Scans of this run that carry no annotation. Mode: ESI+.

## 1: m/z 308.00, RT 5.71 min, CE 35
# mass/charge	norm. int.
175.06	73
202.08	290
208.08	76
209.11	89
244.04	850
245.12	91
265.90	461
280.10	999

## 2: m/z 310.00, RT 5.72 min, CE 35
# mass/charge	norm. int.
176.98	57
202.03	78
203.94	190
208.13	47
209.17	57
244.03	287
245.18	114
246.07	575
247.05	76
267.94	573
281.16	51
282.00	999

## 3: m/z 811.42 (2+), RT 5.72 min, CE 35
# mass/charge	norm. int.
666.10	143
666.87	57
679.83	217
680.50	424
722.72	141
728.12	53
736.32	430
737.03	999
788.17	192
788.97	63
793.15	85
794.00	79
801.76	45
1065.49	81
1066.47	69
1164.49	132
1165.56	176
1166.60	58
1221.59	74
1222.55	88

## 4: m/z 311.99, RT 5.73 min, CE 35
# mass/charge	norm. int.
177.02	60
203.91	192
206.09	106
210.06	49
211.10	56
246.09	588
247.08	130
248.04	305
269.97	568
282.95	69
284.05	999

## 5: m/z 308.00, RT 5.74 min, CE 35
# mass/charge	norm. int.
175.06	82
202.04	290
208.10	73
209.20	73
244.05	870
245.07	114
265.99	525
280.02	999

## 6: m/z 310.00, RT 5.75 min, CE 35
# mass/charge	norm. int.
177.05	51
202.06	83
204.01	191
208.13	43
209.13	49
244.03	274
245.20	62
246.03	550
247.05	80
267.97	566
282.09	999

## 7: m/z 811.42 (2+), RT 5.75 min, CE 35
# mass/charge	norm. int.
665.89	64
666.56	104
679.81	185
680.50	387
722.44	40
723.06	85
727.71	55
736.70	999
737.48	242
788.18	192
789.04	56
793.23	56
794.00	59
802.03	43
1065.49	55
1066.44	52
1164.49	138
1165.52	164
1221.63	48
1222.57	52

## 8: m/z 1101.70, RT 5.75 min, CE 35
# mass/charge	norm. int.
339.19	55
485.31	154
486.20	96
504.31	42
598.34	43
607.33	114
647.30	336
665.23	999
891.33	53
892.23	47
970.43	47
1043.50	201
1083.52	280

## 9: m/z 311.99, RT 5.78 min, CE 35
# mass/charge	norm. int.
176.98	66
204.09	193
206.01	92
210.15	54
211.19	67
245.98	603
247.00	147
248.04	316
249.07	55
269.41	85
270.06	443
283.16	119
284.04	999

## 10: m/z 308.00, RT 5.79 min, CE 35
# mass/charge	norm. int.
175.01	101
201.94	252
208.06	73
209.11	78
244.08	835
245.19	113
265.94	540
279.98	999

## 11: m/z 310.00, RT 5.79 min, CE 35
# mass/charge	norm. int.
177.06	54
202.06	102
203.98	196
208.04	48
209.04	62
244.09	286
245.04	58
246.06	592
247.19	80
267.94	535
281.95	999

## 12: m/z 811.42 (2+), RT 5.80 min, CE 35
# mass/charge	norm. int.
666.30	176
680.22	468
681.00	147
722.83	115
727.77	41
728.52	48
736.72	999
737.51	274
788.30	176
789.04	71
793.28	63
793.96	73
801.98	81
1065.44	45
1066.50	78
1164.46	80
1165.50	151
1166.57	44
1222.49	68

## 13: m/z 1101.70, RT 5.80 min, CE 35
# mass/charge	norm. int.
339.13	54
485.36	152
486.27	81
504.28	45
514.30	49
607.33	84
647.33	216
665.27	999
891.46	61
1043.37	193
1083.70	211

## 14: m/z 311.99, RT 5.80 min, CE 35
# mass/charge	norm. int.
177.01	49
203.96	200
206.00	97
210.08	57
211.19	70
246.03	565
247.08	174
248.07	261
249.15	46
269.24	66
270.04	469
282.99	81
283.98	999

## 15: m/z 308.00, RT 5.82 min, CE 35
# mass/charge	norm. int.
175.06	70
202.06	253
208.12	59
209.06	74
238.01	42
244.01	850
245.14	151
265.94	515
280.14	999

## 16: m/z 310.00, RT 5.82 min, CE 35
# mass/charge	norm. int.
176.98	60
202.12	94
204.00	189
208.09	60
209.14	47
244.00	246
245.24	105
246.04	550
246.99	70
268.07	485
281.95	999

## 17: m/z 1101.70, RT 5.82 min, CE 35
# mass/charge	norm. int.
485.30	139
486.31	68
504.20	44
607.31	125
647.27	310
665.37	999
891.33	87
892.28	69
970.48	67
988.45	44
1043.43	190
1083.61	252

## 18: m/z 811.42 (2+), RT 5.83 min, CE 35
# mass/charge	norm. int.
665.84	70
666.59	77
680.09	522
680.90	81
722.65	132
728.11	48
736.57	999
737.43	144
788.10	179
793.38	52
801.68	52
994.43	45
1065.49	75
1066.53	49
1164.52	160
1165.54	106
1221.58	67
1222.59	47

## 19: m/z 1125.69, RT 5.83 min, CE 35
# mass/charge	norm. int.
995.66	79
996.67	48
1066.06	179
1066.73	999
1067.64	870
1106.66	276
1107.68	213

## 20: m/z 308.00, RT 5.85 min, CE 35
# mass/charge	norm. int.
175.06	92
202.07	273
208.07	90
209.17	80
244.05	883
245.09	126
265.96	543
280.01	999

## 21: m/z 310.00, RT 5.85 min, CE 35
# mass/charge	norm. int.
176.97	59
202.13	93
204.05	193
208.07	45
209.10	47
211.17	45
244.12	273
245.07	61
246.03	613
247.01	71
267.92	566
282.01	999

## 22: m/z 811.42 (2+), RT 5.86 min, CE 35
# mass/charge	norm. int.
666.13	80
666.75	82
680.24	531
680.98	183
722.80	113
736.78	999
737.60	425
788.31	165
788.97	65
793.70	169
794.56	47
802.17	41
995.41	50
1066.55	77
1164.49	84
1165.55	214
1166.52	59
1222.58	74

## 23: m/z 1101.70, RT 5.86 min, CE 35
# mass/charge	norm. int.
339.19	50
485.32	151
486.21	90
607.17	117
632.35	41
647.32	285
665.20	999
891.40	63
892.39	84
970.27	56
1043.40	168
1083.49	262

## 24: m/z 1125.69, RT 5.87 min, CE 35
# mass/charge	norm. int.
995.59	44
996.64	60
1066.60	652
1067.63	999
1097.74	46
1106.63	138
1107.69	290

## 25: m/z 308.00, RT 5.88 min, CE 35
# mass/charge	norm. int.
175.00	85
202.00	268
208.14	74
209.20	68
244.03	779
245.12	108
265.92	473
279.99	999

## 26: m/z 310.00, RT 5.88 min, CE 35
# mass/charge	norm. int.
177.07	52
201.96	95
204.05	153
209.18	50
244.06	254
245.06	43
246.09	532
247.06	65
268.04	472
281.98	999

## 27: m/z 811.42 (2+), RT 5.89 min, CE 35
# mass/charge	norm. int.
665.84	105
666.49	136
680.12	807
681.01	104
722.67	224
723.56	49
727.80	65
736.45	999
737.06	957
788.16	309
788.98	53
793.18	109
794.01	73
801.75	95
994.43	51
1065.53	109
1066.55	67
1164.59	290
1165.62	162
1166.60	51
1221.63	95
1222.61	81

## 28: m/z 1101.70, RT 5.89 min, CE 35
# mass/charge	norm. int.
339.18	56
485.25	162
486.21	72
504.25	57
607.44	72
632.33	40
647.28	245
665.26	999
891.48	70
892.42	64
970.46	49
1043.53	177
1083.62	281

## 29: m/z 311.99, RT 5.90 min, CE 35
# mass/charge	norm. int.
177.01	62
204.02	218
206.08	97
210.07	50
211.14	65
246.02	650
247.12	125
248.09	340
269.90	604
283.14	122
283.99	999

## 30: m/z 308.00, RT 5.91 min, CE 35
# mass/charge	norm. int.
175.11	102
180.21	52
202.07	271
208.11	78
209.16	83
244.05	835
245.18	119
265.97	520
280.03	999

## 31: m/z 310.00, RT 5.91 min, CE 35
# mass/charge	norm. int.
177.04	50
202.02	87
203.99	186
209.08	48
244.04	248
245.24	66
246.03	465
247.08	83
267.96	508
282.00	999

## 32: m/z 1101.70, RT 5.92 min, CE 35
# mass/charge	norm. int.
339.19	68
485.32	148
486.36	91
504.12	46
514.33	48
607.26	70
647.28	276
665.21	999
891.30	64
892.39	55
970.60	43
988.50	40
1043.42	199
1083.54	245

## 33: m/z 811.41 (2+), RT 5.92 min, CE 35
# mass/charge	norm. int.
666.20	96
666.90	42
680.19	546
681.08	149
722.38	52
723.01	109
728.40	49
736.72	999
737.59	397
788.27	178
793.20	57
793.90	90
794.60	50
801.86	80
994.39	56
1065.50	61
1066.48	59
1164.66	136
1165.57	126
1166.65	48
1221.58	47
1222.50	82

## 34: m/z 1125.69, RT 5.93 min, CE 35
# mass/charge	norm. int.
995.63	83
1066.07	222
1066.70	999
1067.63	584
1096.60	45
1106.63	265
1107.66	162

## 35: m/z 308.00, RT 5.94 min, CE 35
# mass/charge	norm. int.
175.03	118
201.99	262
208.13	88
209.13	86
244.00	844
245.08	118
265.92	532
280.01	999

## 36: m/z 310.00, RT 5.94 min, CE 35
# mass/charge	norm. int.
177.06	41
202.05	90
203.95	195
209.07	64
243.99	278
245.21	67
246.08	520
247.17	71
267.91	537
281.95	999

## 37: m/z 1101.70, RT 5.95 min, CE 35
# mass/charge	norm. int.
339.27	52
357.04	44
485.29	182
486.22	86
504.27	41
607.27	76
632.21	64
647.37	305
665.21	999
745.38	51
891.52	79
892.41	59
970.60	59
1043.35	184
1083.57	251

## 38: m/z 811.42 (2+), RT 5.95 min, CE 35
# mass/charge	norm. int.
666.12	121
679.76	244
680.49	367
722.68	102
736.64	999
737.46	189
788.16	181
788.88	54
793.11	61
794.04	52
801.86	44
994.43	43
1065.46	56
1066.48	44
1164.50	136
1165.54	124
1221.52	62
1222.54	49

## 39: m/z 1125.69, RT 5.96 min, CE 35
# mass/charge	norm. int.
995.70	76
996.60	45
1065.99	136
1066.68	999
1067.63	626
1106.61	258
1107.64	161

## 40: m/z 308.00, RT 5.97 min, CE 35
# mass/charge	norm. int.
174.98	78
202.08	269
208.09	77
209.12	88
244.03	914
245.10	130
265.93	570
280.03	999

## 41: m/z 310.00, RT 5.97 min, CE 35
# mass/charge	norm. int.
177.09	63
201.99	97
204.05	201
208.08	49
209.16	56
244.08	277
245.16	79
246.11	606
247.08	88
268.02	561
281.96	999

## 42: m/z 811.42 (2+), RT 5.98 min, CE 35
# mass/charge	norm. int.
666.08	115
680.11	456
680.98	80
722.72	106
727.76	49
736.61	999
737.50	121
788.16	161
788.93	40
793.47	92
801.74	54
1065.46	58
1066.47	45
1164.56	147
1165.55	106
1221.50	55
1222.61	45

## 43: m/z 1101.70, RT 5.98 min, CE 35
# mass/charge	norm. int.
339.17	63
485.30	156
486.28	82
504.19	52
607.35	96
647.30	259
665.25	999
891.42	57
892.44	81
970.50	71
988.35	45
1043.35	183
1083.49	258

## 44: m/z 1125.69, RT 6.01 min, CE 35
# mass/charge	norm. int.
995.58	58
996.63	84
1039.61	42
1065.96	98
1066.83	823
1067.67	999
1097.69	42
1106.60	163
1107.65	334

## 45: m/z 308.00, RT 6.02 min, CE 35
# mass/charge	norm. int.
174.94	83
202.00	292
208.10	55
209.14	95
244.03	879
245.06	123
266.00	525
280.00	999

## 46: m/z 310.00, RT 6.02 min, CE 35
# mass/charge	norm. int.
177.12	54
202.08	89
203.98	189
208.10	51
209.16	50
240.02	43
244.05	269
245.20	88
246.11	579
247.18	75
267.97	517
281.95	999

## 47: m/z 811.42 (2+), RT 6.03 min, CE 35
# mass/charge	norm. int.
666.10	128
680.09	514
680.91	71
722.59	124
728.09	43
736.61	999
737.47	183
788.14	215
792.83	40
793.63	78
801.66	56
994.46	55
1065.48	87
1164.50	164
1165.55	108
1221.64	74
1222.64	53

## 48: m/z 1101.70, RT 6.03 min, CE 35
# mass/charge	norm. int.
339.25	55
485.29	159
486.29	75
504.18	58
598.27	41
607.37	110
647.30	274
665.27	999
891.33	69
892.37	78
970.24	44
1043.47	206
1083.67	276

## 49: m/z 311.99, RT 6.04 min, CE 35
# mass/charge	norm. int.
177.05	63
204.06	193
206.14	76
210.17	53
211.13	56
245.42	73
246.09	554
247.08	160
248.09	335
249.14	41
269.10	43
269.99	574
283.15	149
284.01	999

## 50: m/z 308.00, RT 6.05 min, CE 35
# mass/charge	norm. int.
175.02	92
201.98	316
208.07	69
209.18	88
244.07	873
245.07	134
265.98	637
280.08	999

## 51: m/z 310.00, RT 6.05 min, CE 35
# mass/charge	norm. int.
176.98	53
202.00	88
203.96	183
208.08	49
209.09	71
244.05	298
245.22	82
246.09	497
247.22	64
267.94	550
281.95	999
